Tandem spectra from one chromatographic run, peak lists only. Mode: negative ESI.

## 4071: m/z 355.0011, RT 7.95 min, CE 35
Peak m/z:
266.9857; 294.9806; 314.9871; 228.9890; 274.9936; 334.9935; 210.9982; 244.9839; 204.9888; 231.0047
Rel. Int.:
100; 88; 76; 57; 38; 34; 32; 30; 29; 28

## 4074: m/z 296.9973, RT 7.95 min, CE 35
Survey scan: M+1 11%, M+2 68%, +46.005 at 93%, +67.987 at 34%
Peak m/z:
296.9961; 256.9837; 228.9887; 276.9897; 248.9950; 183.0116; 140.9953; 112.9852; 190.9921; 68.9954
Rel. Int.:
100; 98; 75; 65; 39; 26; 22; 16; 15; 12

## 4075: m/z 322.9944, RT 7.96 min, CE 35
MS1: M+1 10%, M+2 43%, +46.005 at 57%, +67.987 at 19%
Peak m/z:
282.9806; 216.9887; 302.9870; 254.9859; 282.9991; 262.9933; 116.9954; 92.9954; 303.0060; 322.9935
Rel. Int.:
100; 72; 39; 35; 30; 30; 23; 18; 16; 16

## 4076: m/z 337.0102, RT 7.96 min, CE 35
Peak m/z:
296.9961; 256.9837; 276.9897; 228.9889; 248.9952; 316.9840; 317.0025; 268.9835; 154.9922; 190.9921
Rel. Int.:
100; 97; 93; 91; 69; 45; 35; 34; 25; 24

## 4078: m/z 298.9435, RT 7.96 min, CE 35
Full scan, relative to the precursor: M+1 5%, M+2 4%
Peak m/z:
298.9422; 79.9569; 238.9930; 278.9856; 98.9553; 146.9869; 258.9992; 218.9864; 190.9920; 279.0051
Rel. Int.:
100; 26; 14; 13; 13; 8; 8; 7; 6; 6

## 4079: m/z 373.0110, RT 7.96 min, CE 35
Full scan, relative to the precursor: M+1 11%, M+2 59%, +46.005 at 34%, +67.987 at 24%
Peak m/z:
228.9888; 248.9951; 269.0012; 312.9903; 292.9842; 266.9858; 332.9969; 264.9892; 373.0098; 216.9887
Rel. Int.:
100; 92; 51; 37; 36; 26; 25; 23; 22; 19

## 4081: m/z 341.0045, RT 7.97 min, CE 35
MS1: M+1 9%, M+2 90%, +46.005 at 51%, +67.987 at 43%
Peak m/z:
216.9884; 300.9897; 236.9951; 280.9837; 320.9964; 252.9889; 254.9856; 341.0030; 320.9769; 260.9965
Rel. Int.:
100; 92; 86; 81; 74; 73; 67; 64; 39; 34

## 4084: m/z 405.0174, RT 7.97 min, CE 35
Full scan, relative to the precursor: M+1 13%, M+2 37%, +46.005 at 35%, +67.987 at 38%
Peak m/z:
240.9888; 260.9949; 281.0010; 324.9902; 301.0077; 344.9965; 304.9843; 276.9888; 365.0034; 316.9835
Rel. Int.:
100; 83; 70; 25; 23; 18; 16; 13; 12; 12

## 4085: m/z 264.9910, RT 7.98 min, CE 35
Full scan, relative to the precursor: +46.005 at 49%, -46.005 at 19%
Peak m/z:
264.9894; 216.9884; 244.9834; 178.9919; 224.9959; 68.9954; 112.9852; 128.9952; 116.9953; 204.9908
Rel. Int.:
100; 85; 78; 43; 15; 14; 13; 11; 10; 9

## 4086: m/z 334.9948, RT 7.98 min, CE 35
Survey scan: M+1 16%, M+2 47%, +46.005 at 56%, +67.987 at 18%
Peak m/z:
294.9800; 266.9851; 314.9866; 228.9885; 334.9932; 294.9993; 274.9926; 226.9921; 315.0056; 244.9835
Rel. Int.:
100; 99; 75; 63; 32; 28; 28; 24; 22; 22

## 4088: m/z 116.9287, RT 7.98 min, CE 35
Peak m/z:
99.9253; 116.9280; 73.0291
Rel. Int.:
100; 88; 5

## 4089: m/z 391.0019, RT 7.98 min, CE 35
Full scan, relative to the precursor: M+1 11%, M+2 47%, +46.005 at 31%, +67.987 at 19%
Peak m/z:
266.9855; 216.9887; 286.9917; 330.9807; 350.9870; 302.9862; 290.9876; 391.0002; 331.0005; 310.9941
Rel. Int.:
100; 40; 39; 23; 19; 16; 15; 14; 13; 12

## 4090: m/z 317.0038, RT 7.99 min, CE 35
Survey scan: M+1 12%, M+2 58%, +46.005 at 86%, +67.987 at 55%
Peak m/z:
256.9838; 228.9888; 276.9897; 296.9963; 112.9853; 248.9955; 317.0026; 257.0022; 190.9921; 277.0086
Rel. Int.:
100; 77; 74; 65; 50; 39; 30; 21; 21; 19

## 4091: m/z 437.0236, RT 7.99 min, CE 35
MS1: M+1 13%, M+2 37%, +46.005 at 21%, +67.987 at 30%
Peak m/z:
272.9949; 252.9889; 293.0012; 313.0080; 356.9969; 336.9905; 316.9841; 290.9856; 266.9860; 377.0023
Rel. Int.:
100; 65; 53; 38; 22; 22; 20; 19; 14; 14

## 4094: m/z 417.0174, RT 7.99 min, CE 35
Peak m/z:
272.9951; 252.9889; 293.0016; 336.9908; 316.9849; 268.9837; 288.9897; 356.9975; 356.9774; 240.9891
Rel. Int.:
100; 92; 72; 66; 65; 64; 53; 52; 51; 43

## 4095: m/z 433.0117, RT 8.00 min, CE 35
Peak m/z:
268.9836; 288.9898; 240.9889; 308.9962; 249.0139; 229.0078; 269.0200; 278.9854; 306.9804; 352.9842
Rel. Int.:
100; 97; 87; 70; 51; 47; 41; 40; 38; 38

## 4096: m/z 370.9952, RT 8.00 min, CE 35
Peak m/z:
266.9857; 216.9887; 330.9808; 290.9870; 244.9837; 264.9896; 286.9919; 350.9868; 310.9941; 262.9930
Rel. Int.:
100; 82; 76; 68; 62; 53; 51; 49; 48; 42

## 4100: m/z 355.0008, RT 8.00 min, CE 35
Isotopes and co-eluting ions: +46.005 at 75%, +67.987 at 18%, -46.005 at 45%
Peak m/z:
266.9857; 294.9805; 314.9870; 228.9889; 334.9933; 274.9934; 244.9837; 294.9998; 210.9981; 315.0065
Rel. Int.:
100; 82; 77; 55; 37; 28; 25; 25; 25; 24

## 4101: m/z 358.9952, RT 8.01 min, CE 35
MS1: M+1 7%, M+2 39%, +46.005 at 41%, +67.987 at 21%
Peak m/z:
254.9856; 358.9933; 318.9805; 298.9936; 290.9857; 338.9870; 278.9868; 274.9917; 319.0002; 250.9931
Rel. Int.:
100; 37; 36; 33; 33; 29; 23; 22; 22; 21

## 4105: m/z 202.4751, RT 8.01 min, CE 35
Peak m/z:
116.9953; 116.9281; 182.9870; 154.9922; 99.9255; 117.9283; 88.9900; 135.0049; 112.9527; 68.0257
Rel. Int.:
100; 74; 50; 26; 16; 11; 8; 8; 7; 7

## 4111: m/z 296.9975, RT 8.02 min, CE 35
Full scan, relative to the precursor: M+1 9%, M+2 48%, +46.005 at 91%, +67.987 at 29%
Peak m/z:
296.9960; 256.9836; 228.9887; 276.9897; 248.9950; 183.0116; 190.9923; 140.9952; 112.9852; 257.0023
Rel. Int.:
100; 95; 92; 83; 51; 32; 22; 14; 14; 13

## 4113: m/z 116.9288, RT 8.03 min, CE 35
Peak m/z:
99.9253; 116.9280; 73.0291
Rel. Int.:
100; 85; 5

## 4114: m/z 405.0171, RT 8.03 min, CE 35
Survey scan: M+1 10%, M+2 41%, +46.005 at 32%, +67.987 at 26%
Peak m/z:
260.9945; 240.9885; 281.0007; 324.9900; 304.9839; 301.0073; 344.9962; 344.9771; 278.9854; 276.9885
Rel. Int.:
100; 94; 79; 26; 24; 24; 18; 17; 15; 14

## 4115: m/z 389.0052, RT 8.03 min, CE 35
Peak m/z:
328.9839; 288.9896; 348.9905; 268.9836; 308.9964; 252.9891; 368.9969; 304.9824; 280.9833; 329.0031
Rel. Int.:
100; 82; 75; 70; 69; 67; 65; 60; 60; 56

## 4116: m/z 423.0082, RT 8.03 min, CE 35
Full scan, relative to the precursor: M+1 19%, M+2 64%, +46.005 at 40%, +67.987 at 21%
Peak m/z:
278.9854; 298.9920; 318.9983; 342.9805; 362.9870; 423.0063; 322.9941; 382.9931; 274.9933; 302.9878
Rel. Int.:
100; 62; 30; 28; 24; 24; 18; 16; 16; 15

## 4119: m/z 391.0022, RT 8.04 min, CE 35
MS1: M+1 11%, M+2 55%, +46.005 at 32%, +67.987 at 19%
Peak m/z:
266.9855; 286.9917; 216.9885; 330.9807; 350.9871; 302.9859; 391.0002; 370.9933; 244.9836; 290.9874
Rel. Int.:
100; 44; 32; 23; 23; 18; 18; 17; 15; 15

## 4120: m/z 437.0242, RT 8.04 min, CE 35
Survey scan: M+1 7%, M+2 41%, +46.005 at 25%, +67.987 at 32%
Peak m/z:
272.9948; 252.9888; 293.0013; 313.0078; 316.9845; 336.9907; 356.9967; 268.9835; 377.0032; 356.9774
Rel. Int.:
100; 63; 62; 39; 23; 22; 20; 17; 17; 16

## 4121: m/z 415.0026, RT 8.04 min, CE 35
Peak m/z:
306.9801; 270.9986; 250.9928; 354.9806; 290.9851; 334.9745; 291.0049; 268.9831; 374.9866; 240.9886
Rel. Int.:
100; 93; 86; 84; 76; 68; 64; 63; 61; 61

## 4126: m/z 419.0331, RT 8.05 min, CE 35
Peak m/z:
255.0042; 275.0104; 318.9800; 290.9854; 234.9980; 266.9854; 294.9801; 228.9886; 338.9866; 314.9864
Rel. Int.:
100; 78; 66; 61; 58; 49; 47; 46; 42; 41

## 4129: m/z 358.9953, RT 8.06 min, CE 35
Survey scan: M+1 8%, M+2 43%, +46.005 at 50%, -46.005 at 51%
Peak m/z:
254.9856; 318.9807; 298.9935; 358.9935; 290.9853; 278.9866; 338.9870; 274.9917; 250.9931; 319.0000
Rel. Int.:
100; 37; 30; 29; 28; 27; 27; 20; 20; 16

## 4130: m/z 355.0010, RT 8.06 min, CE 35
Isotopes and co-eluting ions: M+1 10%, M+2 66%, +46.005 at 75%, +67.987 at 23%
Peak m/z:
266.9857; 294.9806; 314.9871; 228.9888; 334.9935; 274.9933; 244.9838; 294.9995; 246.9987; 204.9888
Rel. Int.:
100; 78; 71; 62; 35; 28; 26; 22; 22; 21

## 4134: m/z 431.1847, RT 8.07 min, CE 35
Peak m/z:
330.9804; 246.9983; 350.9868; 302.9858; 267.0042; 431.1834; 287.0107; 370.9932; 306.9801; 355.1669
Rel. Int.:
100; 80; 78; 76; 72; 72; 64; 63; 63; 62

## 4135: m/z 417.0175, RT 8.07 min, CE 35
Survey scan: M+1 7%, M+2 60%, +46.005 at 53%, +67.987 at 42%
Peak m/z:
272.9945; 252.9886; 293.0010; 336.9901; 268.9832; 290.9850; 316.9839; 356.9768; 356.9966; 288.9889
Rel. Int.:
100; 67; 62; 61; 60; 58; 58; 57; 55; 42

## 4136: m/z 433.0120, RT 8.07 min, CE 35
Peak m/z:
288.9899; 268.9837; 240.9890; 308.9965; 306.9806; 249.0142; 332.9967; 256.9838; 269.0200; 278.9854
Rel. Int.:
100; 94; 74; 73; 50; 46; 43; 43; 41; 40

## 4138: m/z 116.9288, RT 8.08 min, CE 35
Peak m/z:
99.9255; 116.9282; 73.0292
Rel. Int.:
100; 82; 4

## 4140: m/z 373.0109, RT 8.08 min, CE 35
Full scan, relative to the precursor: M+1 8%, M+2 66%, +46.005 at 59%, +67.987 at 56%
Peak m/z:
248.9953; 228.9888; 266.9858; 332.9776; 292.9843; 269.0013; 332.9970; 312.9904; 373.0092; 264.9890
Rel. Int.:
100; 92; 66; 52; 50; 49; 48; 44; 37; 34

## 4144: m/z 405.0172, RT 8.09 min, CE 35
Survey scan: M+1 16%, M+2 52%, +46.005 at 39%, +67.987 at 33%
Peak m/z:
240.9889; 260.9950; 281.0010; 301.0074; 324.9902; 304.9842; 344.9967; 278.9856; 364.9834; 344.9773
Rel. Int.:
100; 86; 77; 28; 26; 26; 21; 20; 18; 17

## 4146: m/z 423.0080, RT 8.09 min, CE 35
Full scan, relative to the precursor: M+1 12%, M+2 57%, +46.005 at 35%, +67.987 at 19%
Peak m/z:
278.9856; 298.9921; 318.9985; 342.9809; 362.9872; 314.9865; 256.9838; 423.0067; 228.9890; 322.9943
Rel. Int.:
100; 63; 35; 30; 27; 19; 18; 15; 14; 14

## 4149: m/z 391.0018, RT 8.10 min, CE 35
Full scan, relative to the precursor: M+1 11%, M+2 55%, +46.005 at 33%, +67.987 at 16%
Peak m/z:
266.9855; 286.9918; 216.9886; 330.9811; 350.9872; 391.0003; 302.9862; 370.9934; 306.9985; 264.9893
Rel. Int.:
100; 45; 33; 23; 20; 20; 18; 15; 14; 13

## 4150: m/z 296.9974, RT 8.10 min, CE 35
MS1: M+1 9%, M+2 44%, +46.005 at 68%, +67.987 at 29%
Peak m/z:
296.9957; 256.9833; 228.9886; 276.9894; 248.9949; 183.0115; 190.9921; 257.0018; 112.9851; 140.9951
Rel. Int.:
100; 98; 72; 61; 29; 25; 18; 15; 12; 12

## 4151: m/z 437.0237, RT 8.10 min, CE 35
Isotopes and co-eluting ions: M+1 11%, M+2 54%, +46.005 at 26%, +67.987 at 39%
Peak m/z:
272.9949; 252.9890; 293.0014; 313.0080; 336.9905; 356.9969; 290.9856; 316.9844; 268.9836; 356.9771
Rel. Int.:
100; 64; 63; 46; 28; 28; 23; 21; 21; 20

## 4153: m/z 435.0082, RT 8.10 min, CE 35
Peak m/z:
290.9855; 374.9873; 354.9811; 310.9921; 268.9837; 334.9756; 240.9891; 306.9809; 288.9896; 394.9933
Rel. Int.:
100; 63; 63; 52; 49; 49; 44; 44; 36; 33

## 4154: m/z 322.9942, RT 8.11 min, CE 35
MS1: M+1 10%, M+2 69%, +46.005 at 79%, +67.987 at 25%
Peak m/z:
282.9803; 216.9887; 254.9857; 282.9991; 302.9867; 262.9930; 92.9955; 322.9928; 303.0057; 234.9984
Rel. Int.:
100; 62; 52; 48; 46; 36; 36; 32; 29; 28

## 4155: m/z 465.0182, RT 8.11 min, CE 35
Peak m/z:
300.9899; 320.9962; 280.9836; 341.0024; 252.9889; 290.9857; 281.0199; 261.0139; 272.9946; 318.9806
Rel. Int.:
100; 75; 69; 63; 53; 48; 47; 46; 45; 39

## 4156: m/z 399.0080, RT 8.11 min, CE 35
Peak m/z:
318.9804; 338.9865; 290.9855; 358.9929; 378.9994; 255.0045; 318.9999; 339.0065; 250.9931; 252.9892
Rel. Int.:
100; 81; 76; 55; 36; 33; 30; 28; 26; 26

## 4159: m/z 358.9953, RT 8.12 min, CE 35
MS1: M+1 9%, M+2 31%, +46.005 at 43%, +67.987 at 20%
Peak m/z:
254.9856; 318.9806; 358.9935; 290.9853; 338.9866; 278.9864; 298.9934; 274.9916; 319.0000; 250.9930
Rel. Int.:
100; 40; 32; 31; 31; 30; 25; 24; 18; 16

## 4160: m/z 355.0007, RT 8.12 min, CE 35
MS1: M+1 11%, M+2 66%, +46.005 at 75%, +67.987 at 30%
Peak m/z:
266.9853; 294.9800; 314.9865; 228.9886; 274.9929; 294.9993; 204.9886; 334.9926; 246.9982; 354.9994
Rel. Int.:
100; 89; 87; 67; 34; 30; 28; 25; 23; 22

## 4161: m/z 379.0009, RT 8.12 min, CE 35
Peak m/z:
318.9801; 311.1677; 338.9864; 290.9852; 378.9987; 358.9927; 298.9934; 318.9999; 250.9927; 252.9888
Rel. Int.:
100; 98; 93; 79; 65; 55; 40; 35; 32; 30

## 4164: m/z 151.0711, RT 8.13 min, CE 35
Peak m/z:
88.0667; 106.0772; 151.0703; 86.0510; 107.0499; 76.9080; 81.9880; 133.0590
Rel. Int.:
100; 92; 35; 34; 3; 3; 2; 2

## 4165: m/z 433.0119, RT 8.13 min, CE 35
Peak m/z:
288.9892; 268.9831; 240.9886; 308.9955; 306.9800; 352.9832; 312.9895; 329.0020; 264.9885; 292.9834
Rel. Int.:
100; 80; 68; 59; 49; 42; 39; 38; 35; 35

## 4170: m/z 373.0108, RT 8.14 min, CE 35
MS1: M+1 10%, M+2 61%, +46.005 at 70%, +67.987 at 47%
Peak m/z:
228.9890; 248.9953; 266.9856; 312.9901; 269.0012; 292.9839; 332.9778; 332.9969; 264.9887; 373.0096
Rel. Int.:
100; 99; 96; 67; 62; 57; 56; 55; 49; 41

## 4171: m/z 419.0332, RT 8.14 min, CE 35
Peak m/z:
290.9854; 318.9803; 255.0043; 338.9860; 275.0105; 266.9853; 358.9929; 234.9982; 228.9887; 294.9800
Rel. Int.:
100; 98; 88; 85; 64; 58; 53; 52; 48; 46

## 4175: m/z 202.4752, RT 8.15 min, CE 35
Peak m/z:
116.9281; 116.9954; 182.9871; 154.9922; 117.9279; 99.9256; 99.0046; 163.0007; 80.8910
Rel. Int.:
100; 99; 42; 39; 18; 15; 8; 8; 7

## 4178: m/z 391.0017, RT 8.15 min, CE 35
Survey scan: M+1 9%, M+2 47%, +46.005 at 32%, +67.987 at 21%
Peak m/z:
266.9854; 286.9917; 330.9808; 216.9886; 302.9859; 350.9872; 390.9996; 370.9929; 264.9893; 310.9942
Rel. Int.:
100; 48; 30; 27; 24; 23; 18; 17; 16; 14

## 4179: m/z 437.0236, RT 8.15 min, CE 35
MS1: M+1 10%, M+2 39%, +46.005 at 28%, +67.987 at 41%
Peak m/z:
272.9948; 293.0012; 252.9888; 313.0079; 290.9856; 356.9774; 336.9903; 356.9967; 316.9842; 288.9890
Rel. Int.:
100; 71; 64; 44; 30; 30; 28; 24; 20; 19

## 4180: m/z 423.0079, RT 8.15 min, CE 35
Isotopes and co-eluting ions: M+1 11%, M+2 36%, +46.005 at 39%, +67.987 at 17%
Peak m/z:
278.9855; 298.9920; 342.9808; 362.9873; 318.9983; 314.9862; 382.9937; 423.0062; 228.9889; 403.0003
Rel. Int.:
100; 69; 26; 24; 22; 21; 18; 18; 15; 14

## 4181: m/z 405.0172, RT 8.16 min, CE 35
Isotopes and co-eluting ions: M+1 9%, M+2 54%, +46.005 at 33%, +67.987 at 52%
Peak m/z:
281.0011; 240.9887; 260.9950; 324.9904; 344.9771; 301.0078; 278.9858; 344.9971; 304.9841; 296.9955
Rel. Int.:
100; 100; 96; 45; 35; 35; 33; 31; 28; 23

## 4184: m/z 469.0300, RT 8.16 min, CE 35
Peak m/z:
284.9946; 305.0012; 264.9885; 325.0074; 345.0136; 348.9902; 368.9767; 112.9851; 328.9843; 340.9818
Rel. Int.:
100; 91; 88; 50; 35; 29; 25; 24; 22; 21

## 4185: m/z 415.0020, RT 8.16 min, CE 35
Peak m/z:
306.9801; 290.9851; 354.9806; 270.9987; 250.9929; 374.9865; 334.9747; 268.9833; 240.9886; 326.9859
Rel. Int.:
100; 93; 81; 79; 77; 76; 76; 59; 58; 53

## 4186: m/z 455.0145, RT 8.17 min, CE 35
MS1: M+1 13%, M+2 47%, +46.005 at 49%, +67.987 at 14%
Peak m/z:
290.9854; 310.9922; 330.9984; 374.9868; 354.9805; 326.9859; 306.9803; 455.0118; 394.9930; 351.0049
Rel. Int.:
100; 51; 46; 32; 31; 27; 20; 20; 20; 19

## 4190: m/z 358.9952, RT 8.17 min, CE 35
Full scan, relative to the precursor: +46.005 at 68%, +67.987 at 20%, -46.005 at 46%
Peak m/z:
254.9857; 318.9807; 338.9871; 290.9855; 278.9864; 298.9935; 358.9932; 250.9931; 318.9998; 274.9919
Rel. Int.:
100; 47; 41; 40; 37; 31; 29; 22; 18; 18

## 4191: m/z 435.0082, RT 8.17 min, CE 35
Peak m/z:
290.9854; 374.9868; 354.9810; 310.9919; 268.9834; 334.9748; 326.9860; 306.9802; 240.9889; 288.9893
Rel. Int.:
100; 67; 54; 51; 45; 44; 44; 42; 39; 34

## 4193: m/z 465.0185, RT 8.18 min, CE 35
Peak m/z:
300.9894; 320.9958; 280.9832; 272.9945; 341.0025; 318.9804; 290.9851; 252.9885; 268.9832; 281.0198
Rel. Int.:
100; 84; 63; 59; 53; 49; 49; 48; 44; 42

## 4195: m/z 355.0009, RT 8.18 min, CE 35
Peak m/z:
314.9867; 266.9855; 294.9802; 228.9886; 274.9930; 204.9887; 334.9930; 315.0060; 294.9992; 244.9836
Rel. Int.:
100; 90; 73; 49; 34; 30; 29; 29; 27; 23

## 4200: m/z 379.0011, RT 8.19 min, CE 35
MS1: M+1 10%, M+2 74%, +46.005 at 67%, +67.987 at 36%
Peak m/z:
318.9803; 290.9853; 311.1679; 338.9865; 378.9991; 358.9927; 298.9934; 252.9886; 339.0063; 319.0001
Rel. Int.:
100; 83; 81; 80; 67; 55; 31; 21; 19; 19

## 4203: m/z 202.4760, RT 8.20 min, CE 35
Peak m/z:
116.9280; 116.9952; 182.9869; 154.9919; 99.9254; 117.9282; 118.1172; 156.1476; 162.9998; 84.9474
Rel. Int.:
100; 95; 48; 29; 16; 12; 10; 9; 9; 7

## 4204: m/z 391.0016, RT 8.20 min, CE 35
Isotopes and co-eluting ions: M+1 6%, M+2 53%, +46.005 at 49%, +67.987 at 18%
Peak m/z:
266.9855; 286.9917; 330.9808; 350.9868; 216.9886; 302.9858; 390.9998; 370.9933; 306.9982; 264.9891
Rel. Int.:
100; 53; 30; 27; 27; 27; 19; 18; 16; 14

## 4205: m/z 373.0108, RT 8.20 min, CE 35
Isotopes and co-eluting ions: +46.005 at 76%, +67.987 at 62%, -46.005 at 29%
Peak m/z:
266.9855; 332.9775; 228.9888; 248.9951; 312.9902; 292.9837; 264.9889; 216.9887; 352.9830; 373.0094
Rel. Int.:
100; 69; 56; 55; 39; 37; 36; 33; 30; 29

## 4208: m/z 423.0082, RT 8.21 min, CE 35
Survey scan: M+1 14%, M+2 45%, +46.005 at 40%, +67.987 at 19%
Peak m/z:
278.9854; 298.9921; 318.9984; 342.9809; 362.9872; 423.0063; 314.9862; 256.9836; 402.9994; 382.9931
Rel. Int.:
100; 68; 32; 31; 27; 23; 20; 16; 16; 15

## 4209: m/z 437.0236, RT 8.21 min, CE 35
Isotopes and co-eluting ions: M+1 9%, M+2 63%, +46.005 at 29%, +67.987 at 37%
Peak m/z:
272.9949; 293.0013; 252.9890; 313.0079; 290.9856; 356.9771; 336.9904; 356.9971; 316.9846; 328.9833
Rel. Int.:
100; 65; 55; 41; 37; 36; 29; 27; 25; 22

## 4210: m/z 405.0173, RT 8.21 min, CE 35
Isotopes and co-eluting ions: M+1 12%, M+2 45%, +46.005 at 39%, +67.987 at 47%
Peak m/z:
240.9890; 260.9951; 281.0013; 324.9904; 278.9856; 301.0079; 344.9971; 304.9842; 344.9771; 316.9833
Rel. Int.:
100; 95; 89; 45; 38; 35; 34; 31; 30; 25

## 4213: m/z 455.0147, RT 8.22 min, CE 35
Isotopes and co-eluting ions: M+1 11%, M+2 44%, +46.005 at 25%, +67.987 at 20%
Peak m/z:
290.9854; 310.9920; 330.9985; 374.9866; 354.9806; 394.9930; 414.9998; 326.9856; 240.9891; 455.0127
Rel. Int.:
100; 59; 36; 36; 29; 21; 20; 20; 18; 15

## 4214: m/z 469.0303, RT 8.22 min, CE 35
Peak m/z:
305.0011; 284.9948; 264.9885; 325.0075; 345.0135; 340.9826; 368.9769; 348.9903; 389.0034; 302.9857
Rel. Int.:
100; 95; 85; 68; 33; 31; 26; 26; 24; 22

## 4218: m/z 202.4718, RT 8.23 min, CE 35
Peak m/z:
116.9952; 116.9281; 182.9869; 154.9922; 99.9255; 117.9286; 167.8405; 135.9658; 73.9784; 190.9460
Rel. Int.:
100; 82; 49; 19; 12; 8; 7; 7; 7; 7

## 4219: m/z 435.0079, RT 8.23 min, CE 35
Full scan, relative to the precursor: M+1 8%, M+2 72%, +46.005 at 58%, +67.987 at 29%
Peak m/z:
290.9854; 354.9804; 374.9869; 310.9922; 306.9806; 268.9834; 240.9889; 288.9896; 326.9860; 414.9998
Rel. Int.:
100; 68; 68; 52; 45; 40; 40; 40; 39; 35

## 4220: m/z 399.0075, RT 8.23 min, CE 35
Peak m/z:
338.9861; 318.9800; 290.9852; 358.9926; 378.9988; 298.9933; 318.9998; 252.9888; 294.9797; 339.0063
Rel. Int.:
100; 98; 90; 51; 44; 36; 33; 29; 24; 24

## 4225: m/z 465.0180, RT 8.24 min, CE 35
Peak m/z:
300.9899; 252.9889; 320.9959; 280.9833; 341.0027; 318.9804; 272.9948; 290.9853; 340.9821; 338.9866
Rel. Int.:
100; 69; 69; 67; 52; 50; 50; 47; 43; 42

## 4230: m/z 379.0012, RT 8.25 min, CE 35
Peak m/z:
318.9804; 290.9854; 311.1679; 338.9866; 378.9987; 358.9928; 298.9935; 252.9891; 278.9866; 270.9981
Rel. Int.:
100; 93; 74; 74; 61; 49; 27; 26; 25; 20

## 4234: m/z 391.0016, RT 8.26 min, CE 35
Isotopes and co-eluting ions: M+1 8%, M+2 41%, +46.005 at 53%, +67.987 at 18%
Peak m/z:
266.9855; 286.9917; 330.9806; 350.9870; 302.9856; 370.9931; 390.9998; 306.9983; 216.9886; 264.9891
Rel. Int.:
100; 42; 31; 29; 28; 24; 19; 18; 15; 15

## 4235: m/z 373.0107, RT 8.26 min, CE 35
Peak m/z:
266.9856; 332.9774; 228.9890; 248.9952; 312.9901; 332.9969; 264.9888; 373.0092; 292.9839; 269.0012
Rel. Int.:
100; 80; 59; 51; 50; 47; 45; 43; 43; 37

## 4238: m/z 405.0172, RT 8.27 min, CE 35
Peak m/z:
260.9950; 281.0010; 240.9888; 324.9901; 344.9768; 278.9851; 364.9828; 344.9968; 304.9840; 301.0074
Rel. Int.:
100; 95; 89; 56; 45; 41; 39; 38; 33; 31

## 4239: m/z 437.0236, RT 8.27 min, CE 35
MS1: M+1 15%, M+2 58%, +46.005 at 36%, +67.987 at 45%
Peak m/z:
272.9948; 293.0010; 252.9887; 313.0077; 290.9855; 356.9772; 356.9970; 376.9833; 396.9891; 316.9841
Rel. Int.:
100; 70; 59; 45; 43; 40; 31; 27; 27; 25

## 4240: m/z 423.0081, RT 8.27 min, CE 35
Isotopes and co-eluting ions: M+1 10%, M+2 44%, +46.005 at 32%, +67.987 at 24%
Peak m/z:
278.9853; 298.9919; 342.9804; 362.9870; 314.9860; 318.9983; 423.0063; 382.9928; 266.9861; 402.9991
Rel. Int.:
100; 67; 36; 29; 27; 27; 23; 18; 15; 13

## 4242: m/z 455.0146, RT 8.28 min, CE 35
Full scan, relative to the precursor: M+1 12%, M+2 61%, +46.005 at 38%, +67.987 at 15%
Peak m/z:
290.9854; 310.9922; 330.9983; 374.9871; 354.9807; 455.0115; 326.9862; 394.9937; 414.9994; 240.9891
Rel. Int.:
100; 55; 36; 35; 28; 28; 24; 23; 21; 17

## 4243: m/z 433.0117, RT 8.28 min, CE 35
Peak m/z:
288.9896; 268.9836; 240.9889; 308.9964; 306.9805; 352.9840; 328.9823; 332.9957; 392.9773; 256.9839
Rel. Int.:
100; 88; 66; 63; 57; 57; 50; 47; 45; 40

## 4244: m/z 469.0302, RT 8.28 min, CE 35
Peak m/z:
305.0014; 284.9949; 264.9887; 325.0077; 368.9770; 345.0141; 302.9858; 348.9901; 340.9828; 389.0031
Rel. Int.:
100; 92; 76; 61; 33; 32; 26; 26; 26; 25

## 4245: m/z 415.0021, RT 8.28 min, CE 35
Peak m/z:
354.9806; 290.9851; 306.9803; 314.9861; 374.9865; 334.9746; 334.9935; 250.9929; 414.9995; 291.0052
Rel. Int.:
100; 87; 86; 82; 81; 75; 71; 70; 66; 63

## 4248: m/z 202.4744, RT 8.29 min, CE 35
Peak m/z:
116.9280; 116.9952; 182.9867; 154.9922; 99.9254; 117.9280; 117.0229; 183.0051; 130.1140; 150.1503
Rel. Int.:
100; 77; 42; 24; 18; 12; 8; 8; 7; 6

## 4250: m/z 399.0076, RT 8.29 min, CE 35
Peak m/z:
318.9800; 338.9861; 290.9851; 358.9924; 378.9991; 252.9882; 298.9931; 318.9997; 339.0058; 399.0059
Rel. Int.:
100; 99; 98; 77; 41; 33; 31; 31; 28; 25

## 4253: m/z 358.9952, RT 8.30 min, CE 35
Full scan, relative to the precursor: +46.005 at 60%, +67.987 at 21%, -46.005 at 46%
Peak m/z:
254.9855; 318.9806; 290.9852; 338.9864; 358.9933; 278.9862; 298.9934; 292.9826; 339.0063; 250.9929
Rel. Int.:
100; 77; 62; 59; 49; 40; 35; 28; 23; 22

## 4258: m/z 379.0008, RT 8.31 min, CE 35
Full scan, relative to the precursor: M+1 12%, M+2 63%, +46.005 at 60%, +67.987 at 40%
Peak m/z:
318.9803; 290.9852; 311.1678; 378.9988; 338.9865; 358.9924; 298.9933; 252.9887; 318.9999; 250.9927
Rel. Int.:
100; 97; 89; 83; 75; 53; 25; 23; 22; 20

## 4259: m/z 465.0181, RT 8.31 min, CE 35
Peak m/z:
300.9898; 320.9963; 280.9837; 318.9806; 252.9892; 290.9854; 341.0027; 272.9951; 324.9899; 424.9844
Rel. Int.:
100; 67; 52; 43; 43; 41; 41; 38; 32; 31

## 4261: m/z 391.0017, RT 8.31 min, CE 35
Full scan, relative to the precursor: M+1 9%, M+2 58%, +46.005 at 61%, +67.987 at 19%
Peak m/z:
266.9854; 286.9916; 350.9868; 330.9807; 302.9858; 390.9995; 370.9931; 216.9887; 290.9870; 306.9984
Rel. Int.:
100; 41; 35; 34; 31; 25; 25; 18; 14; 13

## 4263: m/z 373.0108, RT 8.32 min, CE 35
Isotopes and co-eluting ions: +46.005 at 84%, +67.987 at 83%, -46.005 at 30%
Peak m/z:
266.9853; 332.9770; 248.9949; 228.9889; 312.9901; 292.9836; 332.9966; 352.9830; 264.9887; 373.0091
Rel. Int.:
100; 83; 57; 53; 52; 52; 51; 42; 42; 41

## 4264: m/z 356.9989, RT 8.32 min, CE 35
Peak m/z:
316.9832; 296.9954; 356.9971; 276.9889; 268.9832; 204.9886; 317.0019; 336.9898; 266.9854; 240.9889
Rel. Int.:
100; 76; 67; 60; 60; 57; 47; 45; 42; 40

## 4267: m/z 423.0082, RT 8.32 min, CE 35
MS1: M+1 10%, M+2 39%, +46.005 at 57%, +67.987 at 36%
Peak m/z:
278.9853; 298.9918; 342.9803; 318.9983; 362.9866; 314.9856; 382.9930; 423.0061; 402.9991; 322.9935
Rel. Int.:
100; 67; 40; 28; 26; 26; 20; 18; 16; 13

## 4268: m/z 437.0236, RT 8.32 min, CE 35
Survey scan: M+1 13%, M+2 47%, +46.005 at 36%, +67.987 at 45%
Peak m/z:
272.9946; 293.0009; 252.9887; 290.9853; 356.9768; 376.9830; 313.0074; 396.9889; 336.9900; 356.9969
Rel. Int.:
100; 65; 58; 54; 51; 38; 38; 34; 31; 31

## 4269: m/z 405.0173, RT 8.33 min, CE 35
Peak m/z:
260.9945; 281.0006; 240.9885; 324.9897; 344.9766; 278.9848; 364.9822; 316.9827; 344.9962; 304.9833
Rel. Int.:
100; 93; 75; 54; 46; 45; 37; 33; 33; 29

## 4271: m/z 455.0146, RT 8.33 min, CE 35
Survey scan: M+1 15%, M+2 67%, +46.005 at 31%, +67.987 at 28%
Peak m/z:
290.9853; 310.9919; 330.9982; 374.9864; 326.9857; 354.9801; 328.9826; 455.0111; 394.9930; 240.9888
Rel. Int.:
100; 60; 41; 36; 30; 29; 24; 23; 18; 16

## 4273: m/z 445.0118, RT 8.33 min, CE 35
Peak m/z:
324.9900; 300.9900; 320.9964; 364.9836; 290.9857; 318.9808; 384.9901; 344.9963; 280.9832; 404.9972
Rel. Int.:
100; 99; 96; 96; 88; 81; 74; 64; 62; 56

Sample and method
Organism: Homo sapiens
MS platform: Thermo Orbitrap Fusion Lumos Tribrid
Material: pre-infusion CD19 CAR-T cells
Clinical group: leukemia
Method: reversed-phase negative mode
This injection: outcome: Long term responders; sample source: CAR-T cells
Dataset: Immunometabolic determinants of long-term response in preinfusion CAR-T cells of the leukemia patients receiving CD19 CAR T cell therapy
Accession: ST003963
